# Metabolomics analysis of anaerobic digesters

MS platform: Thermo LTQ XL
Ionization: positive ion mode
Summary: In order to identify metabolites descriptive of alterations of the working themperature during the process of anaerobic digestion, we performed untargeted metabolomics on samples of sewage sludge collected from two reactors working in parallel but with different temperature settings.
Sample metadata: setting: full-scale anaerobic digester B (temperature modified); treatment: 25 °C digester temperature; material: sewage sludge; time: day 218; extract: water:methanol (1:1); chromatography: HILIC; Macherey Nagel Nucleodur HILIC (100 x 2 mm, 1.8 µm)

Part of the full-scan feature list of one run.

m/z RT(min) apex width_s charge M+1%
134.018 10.89 1.8e4 13 - -
164.920 10.91 1.6e5 15 - -
246.951 10.91 3.8e4 44 - -
246.923 10.92 1.0e5 18 - -
328.927 10.92 7.9e4 12 - -
128.953 10.92 5.4e4 30 - -
106.971 10.92 2.3e4 17 - -
63.756 10.92 9.5e3 8 - -
390.099 10.94 2.1e5 77 - -
142.938 10.94 1.9e5 17 - -
61.310 10.94 2.0e4 25 - -
93.809 10.95 2.0e4 56 - -
495.086 10.95 2.0e4 10 - -
413.081 10.95 1.9e4 8 - -
330.064 10.95 1.6e4 5 - -
203.973 10.95 1.4e4 9 - -
104.743 10.95 1.3e4 8 - -
187.007 10.97 2.9e4 29 - -
268.980 10.98 3.0e4 17 - -
104.976 11.00 6.3e4 6 - -
64.023 11.00 3.1e4 10 - -
62.060 11.00 2.6e4 10 - -
164.948 11.00 1.8e4 42 - -
258.131 11.01 1.2e5 10 - -
366.975 11.01 1.2e5 66 - -
105.007 11.01 6.3e4 17 - -
450.649 11.01 6.2e4 34 2 84
326.067 11.01 2.9e4 25 - -
187.000 11.03 1.4e5 6 - -
244.954 11.03 1.2e5 49 - -
292.959 11.03 5.5e4 31 - -
594.204 11.03 5.2e4 12 - -
332.075 11.03 3.1e4 9 - -
490.962 11.03 2.6e4 26 - -
269.012 11.03 2.5e4 3 - -
658.091 11.03 2.3e4 44 - -
414.077 11.03 2.1e4 5 - -
162.950 11.04 6.1e4 49 - -
288.109 11.05 5.5e4 7 - -
507.328 11.05 3.1e4 38 - -
308.087 11.05 2.8e4 34 - -
81.988 11.05 2.5e4 10 - -
268.985 11.05 2.3e4 14 - -
173.788 11.05 2.2e4 10 - -
392.095 11.05 1.8e4 23 - -
344.984 11.07 7.9e4 59 - -
448.978 11.07 4.5e4 62 - -
62.981 11.07 4.0e4 3 - -
426.987 11.07 3.8e4 42 - -
530.981 11.07 2.5e4 44 - -
134.117 11.08 2.7e4 18 - -
508.990 11.08 2.3e4 31 - -
105.005 11.08 2.0e4 10 - -
576.086 11.10 4.0e4 34 - -
286.119 11.10 3.0e4 10 - -
64.008 11.10 2.5e4 17 - -
529.078 11.10 1.5e4 5 - -
106.971 11.11 2.5e4 7 - -
451.648 11.11 1.8e4 20 - -
79.989 11.13 3.6e5 19 - -
80.948 11.13 1.5e5 48 - -
310.099 11.13 2.6e4 59 - -
597.172 11.13 2.3e4 27 - -
328.954 11.13 1.4e4 9 - -
194.729 11.13 1.3e4 28 - -
226.988 11.14 6.8e4 46 - -
171.149 11.14 3.0e4 9 - -
62.981 11.14 2.7e4 17 - -
269.012 11.14 1.9e4 6 - -
447.077 11.14 1.8e4 12 - -
60.044 11.16 3.5e5 27 - -
412.081 11.16 2.1e5 67 1 13
186.992 11.16 1.0e5 4 - -
311.096 11.16 2.2e4 10 - -
331.081 11.17 4.9e4 24 - -
104.107 11.19 4.1e5 4 - -
448.980 11.19 4.2e4 10 - -
64.017 11.19 3.4e4 3 - -
121.974 11.19 2.6e4 32 - -
443.628 11.19 2.1e4 12 - -
368.974 11.20 1.4e4 10 - -
494.083 11.21 1.1e5 45 - -
268.102 11.21 1.5e4 15 - -
450.651 11.23 4.9e4 8 - -
285.975 11.23 2.7e4 17 - -
106.971 11.23 2.5e4 14 - -
453.083 11.23 2.3e4 13 - -
375.250 11.23 1.9e4 11 - -
104.994 11.24 2.2e5 13 - -
452.635 11.24 3.9e4 24 - -
308.103 11.24 3.1e4 11 - -
106.996 11.24 2.8e4 5 - -
161.092 11.24 2.4e4 6 - -
62.060 11.24 1.3e4 6 - -
164.029 11.27 2.2e4 7 - -
180.987 11.29 3.1e4 11 - -
81.988 11.29 2.1e4 12 - -
262.981 11.30 1.0e5 89 - -
240.109 11.30 2.1e4 15 - -
286.970 11.32 2.8e4 41 - -
